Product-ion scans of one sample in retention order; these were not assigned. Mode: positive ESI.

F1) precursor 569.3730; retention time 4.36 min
  120.081	46
  215.142	37
  229.121	53
  229.156	100
  242.162	35
  297.173	28
  300.199	27
  409.146	28
  440.330	38
  489.234	28

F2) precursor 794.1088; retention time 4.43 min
  136.076	75
  185.132	33
  277.166	33
  373.236	34
  407.743	100
  489.783	51
  645.361	40
  656.814	33
  760.429	36
  783.920	53

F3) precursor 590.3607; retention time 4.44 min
  213.173	80
  227.132	76
  229.125	78
  342.209	100
  368.201	78
  401.373	85
  417.757	83
  441.288	96
  459.335	81
  526.799	79

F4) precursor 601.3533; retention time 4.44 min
  136.074	43
  173.135	64
  215.134	45
  228.134	43
  229.129	66
  342.213	100
  440.830	45
  471.299	68
  524.796	45
  542.801	72

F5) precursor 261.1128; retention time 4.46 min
  115.971	54
  128.991	34
  173.957	34
  182.939	36
  188.972	35
  200.927	55
  218.942	63
  219.924	38
  236.949	100
  254.962	63

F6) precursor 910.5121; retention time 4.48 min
  169.137	94
  229.156	87
  373.148	35
  425.283	63
  459.260	31
  486.241	74
  487.249	38
  655.374	33
  682.364	100
  684.391	28

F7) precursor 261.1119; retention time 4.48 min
  106.963	17
  134.939	17
  157.926	16
  189.969	17
  200.929	25
  203.013	20
  236.951	100
  237.950	25
  237.999	19
  254.959	24

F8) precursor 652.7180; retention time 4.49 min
  116.070	44
  177.121	46
  201.125	87
  212.113	59
  229.155	100
  283.122	49
  389.198	44
  415.255	44
  442.287	46
  526.338	47

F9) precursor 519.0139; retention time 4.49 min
  130.160	50
  329.152	40
  362.871	51
  367.858	41
  444.712	41
  451.493	100
  460.496	42
  496.714	59
  507.504	43
  508.520	45

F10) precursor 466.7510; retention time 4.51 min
  169.135	43
  229.159	64
  251.134	68
  324.690	33
  370.880	100
  371.877	43
  378.395	32
  388.895	65
  416.867	31
  446.859	36

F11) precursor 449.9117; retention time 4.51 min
  104.055	95
  201.074	79
  204.148	52
  271.811	50
  347.304	55
  380.209	57
  389.210	79
  389.693	50
  439.252	67
  445.738	100

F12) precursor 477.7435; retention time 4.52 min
  346.662	71
  347.163	43
  409.194	41
  418.192	62
  418.693	78
  419.707	35
  474.732	76
  475.236	100
  475.741	74
  476.241	42

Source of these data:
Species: Homo sapiens
Mass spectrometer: maXis
Study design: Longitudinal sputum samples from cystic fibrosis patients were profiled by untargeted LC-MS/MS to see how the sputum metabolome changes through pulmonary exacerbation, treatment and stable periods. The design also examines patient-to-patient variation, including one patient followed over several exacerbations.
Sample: method: Bruker maXis qTOF, positive mode, LC-MS/MS; clinical group: cystic fibrosis; material: sputum; extract: ethyl acetate then methanol
Dataset: CF Sputum Samples Exacerbation Longitudinal
Keywords: cystic fibrosis, sputum
